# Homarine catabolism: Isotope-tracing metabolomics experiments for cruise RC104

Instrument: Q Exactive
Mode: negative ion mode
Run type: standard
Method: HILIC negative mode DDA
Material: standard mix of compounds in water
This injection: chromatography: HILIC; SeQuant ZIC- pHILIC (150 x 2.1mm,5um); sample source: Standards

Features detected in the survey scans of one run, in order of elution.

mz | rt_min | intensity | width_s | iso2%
135.0383 | 17.92 | 1.1e4 | 11 | -
153.0296 | 17.92 | 1.0e4 | 11 | -
93.0081 | 17.94 | 5.9e4 | 10 | -
147.0666 | 17.94 | 5.8e4 | 8 | -
90.0085 | 17.94 | 4.9e4 | 15 | -
116.0242 | 17.94 | 3.9e4 | 8 | -
133.0396 | 17.94 | 3.6e4 | 9 | -
187.0618 | 17.94 | 3.6e4 | 10 | -
161.0460 | 17.94 | 3.1e4 | 11 | -
164.0820 | 17.94 | 2.6e4 | 7 | -
117.0195 | 17.94 | 2.6e4 | 9 | -
176.0458 | 17.94 | 2.0e4 | 7 | -
119.0603 | 17.94 | 2.0e4 | 24 | -
107.0367 | 17.94 | 1.9e4 | 35 | -
142.0401 | 17.94 | 1.8e4 | 14 | -
96.9105 | 17.94 | 1.8e4 | 13 | -
225.0890 | 17.94 | 1.6e4 | 13 | -
162.0300 | 17.94 | 1.6e4 | 8 | -
135.0189 | 17.94 | 1.5e4 | 22 | -
149.0347 | 17.94 | 1.4e4 | 13 | -
204.0884 | 17.94 | 1.1e4 | 13 | -
160.0507 | 17.97 | 3.4e4 | 17 | -
230.9670 | 17.97 | 2.7e4 | 55 | -
157.0110 | 17.97 | 1.6e4 | 11 | -
203.0931 | 17.97 | 1.5e4 | 12 | -
192.9757 | 17.97 | 1.4e4 | 83 | -
117.9275 | 17.97 | 1.3e4 | 10 | -
293.1762 | 17.97 | 1.2e4 | 12 | -
162.0776 | 17.97 | 1.1e4 | 7 | -
148.0620 | 17.97 | 1.1e4 | 19 | -
61.0257 | 17.99 | 1.8e4 | 59 | -
141.0295 | 17.99 | 1.2e4 | 20 | -
90.9323 | 18.01 | 1.7e4 | 24 | -
135.0665 | 18.01 | 1.6e4 | 30 | -
220.9442 | 18.01 | 1.5e4 | 23 | -
99.0551 | 18.01 | 1.2e4 | 33 | -
178.0726 | 18.01 | 1.2e4 | 11 | -
212.1235 | 18.03 | 1.8e4 | 13 | -
84.0271 | 18.03 | 1.4e4 | 25 | -
212.1311 | 18.04 | 3.2e4 | 104 | -
290.9222 | 18.04 | 1.7e4 | 11 | -
94.0398 | 18.06 | 1.4e4 | 16 | -
348.9126 | 18.06 | 1.2e4 | 16 | -
154.0864 | 18.06 | 1.0e4 | 8 | -
61.1153 | 18.08 | 3.1e4 | 7 | -
230.9544 | 18.08 | 1.9e4 | 116 | -
242.9331 | 18.08 | 1.5e4 | 16 | -
208.9493 | 18.11 | 3.5e4 | 18 | -
61.0029 | 18.11 | 2.2e4 | 73 | -
211.0667 | 18.11 | 1.4e4 | 8 | -
109.0758 | 18.11 | 1.3e4 | 47 | -
296.8977 | 18.13 | 2.0e4 | 27 | -
61.0033 | 18.13 | 1.8e4 | 39 | -
121.0282 | 18.15 | 3.6e4 | 8 | -
311.3983 | 18.15 | 1.6e4 | 11 | -
61.0262 | 18.17 | 1.8e4 | 9 | -
128.0342 | 18.17 | 1.4e4 | 20 | -
121.0507 | 18.19 | 5.0e4 | 5 | -
212.0177 | 18.19 | 3.1e4 | 21 | -
310.8977 | 18.19 | 1.1e4 | 10 | -
262.9015 | 18.21 | 1.6e4 | 13 | -
272.4011 | 18.21 | 1.2e4 | 11 | -
84.0190 | 18.23 | 3.8e4 | 7 | -
98.0347 | 18.23 | 3.0e4 | 3 | -
257.9472 | 18.23 | 2.1e4 | 29 | -
130.0499 | 18.23 | 1.6e4 | 44 | -
107.0490 | 18.23 | 1.3e4 | 84 | -
284.2675 | 18.23 | 1.1e4 | 18 | -
126.0297 | 18.23 | 1.1e4 | 6 | -
211.2797 | 18.25 | 4.5e4 | 27 | -
251.9209 | 18.25 | 2.1e4 | 41 | -
129.0294 | 18.25 | 1.2e4 | 8 | -
160.0619 | 18.25 | 1.2e4 | 10 | -
212.8735 | 18.27 | 4.5e4 | 38 | -
157.0106 | 18.27 | 1.5e4 | 10 | -
304.8865 | 18.27 | 1.4e4 | 21 | -
61.0256 | 18.29 | 2.1e4 | 43 | -
211.7868 | 18.29 | 1.6e4 | 7 | -
143.0703 | 18.29 | 1.2e4 | 36 | -
115.0289 | 18.29 | 9.9e3 | 13 | -
61.0361 | 18.31 | 4.0e4 | 16 | -
112.0504 | 18.31 | 1.1e4 | 9 | -
152.0343 | 18.31 | 1.1e4 | 21 | -
122.0236 | 18.33 | 1.3e4 | 19 | -
160.9485 | 18.33 | 1.2e4 | 20 | -
148.0618 | 18.33 | 1.2e4 | 13 | -
208.9492 | 18.35 | 3.7e4 | 9 | -
61.1153 | 18.35 | 2.2e4 | 24 | -
256.4232 | 18.35 | 1.9e4 | 8 | -
220.9442 | 18.35 | 1.7e4 | 24 | -
83.9928 | 18.35 | 1.2e4 | 51 | -
245.9136 | 18.37 | 1.9e4 | 33 | -
237.1241 | 18.37 | 1.8e4 | 30 | -
255.9229 | 18.37 | 1.5e4 | 18 | -
266.9202 | 18.37 | 1.4e4 | 15 | -
199.1697 | 18.37 | 1.4e4 | 98 | -
356.8941 | 18.37 | 1.3e4 | 22 | -
162.0776 | 18.37 | 1.3e4 | 18 | -
233.9339 | 18.37 | 1.2e4 | 19 | -
93.0445 | 18.37 | 1.1e4 | 10 | -
